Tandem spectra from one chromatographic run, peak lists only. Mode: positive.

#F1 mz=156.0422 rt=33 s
156.0422 ... 999
113.9637 ... 260
72.9373 ... 219
115.9640 ... 89
74.0967 ... 86
130.0635 ... 65
114.9643 ... 54
90.9475 ... 46

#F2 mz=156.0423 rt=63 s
156.0420 ... 999
113.9637 ... 237
72.9374 ... 180
74.0965 ... 129
130.0629 ... 83
131.9742 ... 72
115.9638 ... 54
114.9658 ... 53
107.0991 ... 40
56.9654 ... 37
73.9378 ... 36
81.9993 ... 36

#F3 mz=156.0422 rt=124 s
156.0422 ... 999
113.9636 ... 250
72.9374 ... 245
74.0966 ... 158
130.0628 ... 78
131.9746 ... 52
115.9638 ... 52
90.9480 ... 43
63.0621 ... 41
114.9650 ... 34

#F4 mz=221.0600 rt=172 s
221.0589 ... 999
186.0900 ... 458
185.0822 ... 166
108.0683 ... 44
107.0604 ... 17

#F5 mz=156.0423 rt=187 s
156.0422 ... 999
72.9373 ... 288
74.0965 ... 214
113.9638 ... 150
131.9744 ... 108
115.9634 ... 102
90.9477 ... 65
130.0628 ... 48
114.9657 ... 39
56.9653 ... 24
69.9016 ... 22
67.0484 ... 22

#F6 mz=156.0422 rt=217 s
156.0421 ... 999
72.9374 ... 249
113.9638 ... 202
74.0966 ... 184
131.9742 ... 144
130.0626 ... 93
115.9638 ... 91
114.9656 ... 45
90.9476 ... 38
74.9376 ... 31
91.9475 ... 26
132.9763 ... 24
74.9311 ... 22
117.1051 ... 22

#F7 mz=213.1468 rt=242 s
213.1457 ... 999
149.9407 ... 102
88.0755 ... 102
123.0918 ... 79
115.0354 ... 63
75.9341 ... 62
67.0213 ... 57

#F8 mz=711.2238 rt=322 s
398.0917 ... 999
416.1016 ... 241
316.0873 ... 109
337.2674 ... 60
319.9557 ... 57
85.8666 ... 48
53.0307 ... 47
54.0273 ... 45

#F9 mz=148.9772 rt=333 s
121.0283 ... 999
107.9602 ... 98
90.9036 ... 81
110.8500 ... 57

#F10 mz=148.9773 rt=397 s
105.0335 ... 999
121.0285 ... 982
107.0602 ... 884
126.0548 ... 795
65.0389 ... 748
70.0209 ... 679
102.8774 ... 668
81.9995 ... 587

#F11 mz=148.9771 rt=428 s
121.0283 ... 999
107.9601 ... 240
65.0390 ... 215
59.8861 ... 210

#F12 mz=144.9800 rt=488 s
121.9661 ... 999
62.9294 ... 204
103.9556 ... 140
144.9822 ... 34

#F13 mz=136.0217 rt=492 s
136.0217 ... 999
109.0763 ... 66
95.0606 ... 52
94.9001 ... 45
80.9472 ... 30

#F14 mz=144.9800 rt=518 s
121.9661 ... 999
62.9295 ... 205
103.9556 ... 152
144.9822 ... 34

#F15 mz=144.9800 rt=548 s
121.9662 ... 999
62.9295 ... 182
103.9556 ... 143
144.9822 ... 32

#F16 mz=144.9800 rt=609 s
121.9663 ... 999
62.9295 ... 209
103.9556 ... 202
120.9650 ... 30

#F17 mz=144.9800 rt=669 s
121.9661 ... 999
62.9294 ... 167
103.9554 ... 109

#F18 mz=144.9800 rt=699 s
121.9662 ... 999
62.9295 ... 210
103.9557 ... 141

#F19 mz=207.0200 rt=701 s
115.9641 ... 999
165.1136 ... 131
133.9745 ... 123
184.0019 ... 79
50.0351 ... 55
73.8882 ... 53
62.0429 ... 50

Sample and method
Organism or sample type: Mus musculus
Instrument: Q Exactive
Material: six standard mix (sulfamethazine, sulfamethizole, sulfachloropyridazine, amitriptyline, coumarin 314)
Run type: standard
Method: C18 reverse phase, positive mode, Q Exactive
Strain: C57BL/6N
Study: ONR Primary - Stool
